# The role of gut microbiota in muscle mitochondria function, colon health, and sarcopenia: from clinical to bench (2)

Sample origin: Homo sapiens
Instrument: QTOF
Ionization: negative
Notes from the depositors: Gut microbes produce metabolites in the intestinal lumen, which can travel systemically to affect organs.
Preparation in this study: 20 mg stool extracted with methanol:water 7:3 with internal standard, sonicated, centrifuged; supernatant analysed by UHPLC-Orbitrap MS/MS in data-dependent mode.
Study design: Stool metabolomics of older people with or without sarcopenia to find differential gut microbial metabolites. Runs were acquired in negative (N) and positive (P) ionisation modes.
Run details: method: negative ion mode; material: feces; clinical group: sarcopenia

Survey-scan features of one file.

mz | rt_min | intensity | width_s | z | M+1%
145.098 | 0.69 | 6.3e3 | 6 | 1 | 6
61.989 | 0.69 | 2.3e3 | 3 | - | -
143.991 | 0.69 | 2.3e3 | 3 | - | -
980.013 | 0.69 | 2.0e3 | 10 | 1 | 20
227.101 | 0.70 | 1.5e3 | 3 | - | -
156.991 | 0.71 | 5.4e4 | 2 | 1 | 3
141.017 | 0.71 | 3.1e4 | 3 | 1 | 4
59.015 | 0.71 | 2.0e4 | 3 | - | -
336.971 | 0.71 | 3.9e3 | 3 | - | -
434.947 | 0.71 | 3.7e3 | 3 | 1 | 12
159.966 | 0.71 | 2.7e3 | 3 | - | -
243.075 | 0.71 | 2.6e3 | 3 | - | -
532.923 | 0.71 | 2.2e3 | 2 | - | -
548.897 | 0.71 | 2.2e3 | 2 | - | -
238.994 | 0.71 | 2.1e3 | 3 | - | -
254.967 | 0.71 | 2.1e3 | 3 | - | -
630.900 | 0.71 | 1.4e3 | 2 | - | -
352.944 | 0.71 | 6.4e3 | 2 | - | -
450.921 | 0.71 | 5.0e3 | 2 | - | -
96.960 | 0.72 | 3.5e4 | 2 | - | -
330.869 | 0.72 | 2.4e3 | 2 | - | -
396.979 | 0.72 | 1.9e3 | 5 | - | -
494.955 | 0.72 | 1.8e3 | 5 | - | -
241.059 | 0.72 | 1.4e3 | 3 | - | -
201.025 | 0.73 | 1.8e4 | 3 | 1 | 13
217.003 | 0.73 | 3.8e3 | 7 | - | -
203.104 | 0.73 | 3.5e3 | 3 | - | -
299.003 | 0.73 | 3.0e3 | 3 | 1 | 18
79.958 | 0.73 | 2.0e3 | 4 | - | -
132.031 | 0.75 | 7.5e3 | 2 | - | -
104.036 | 0.75 | 3.2e3 | 3 | - | -
108.902 | 0.75 | 1.9e3 | 2 | - | -
228.036 | 0.75 | 1.5e3 | 3 | - | -
110.900 | 0.75 | 1.4e3 | 2 | - | -
146.046 | 0.75 | 8.0e4 | 2 | 1 | 4
88.041 | 0.75 | 1.1e4 | 6 | 1 | 3
120.064 | 0.75 | 1.1e4 | 3 | 1 | 6
215.033 | 0.75 | 5.5e3 | 2 | - | -
128.036 | 0.75 | 5.2e3 | 3 | - | -
131.082 | 0.75 | 4.5e3 | 6 | - | -
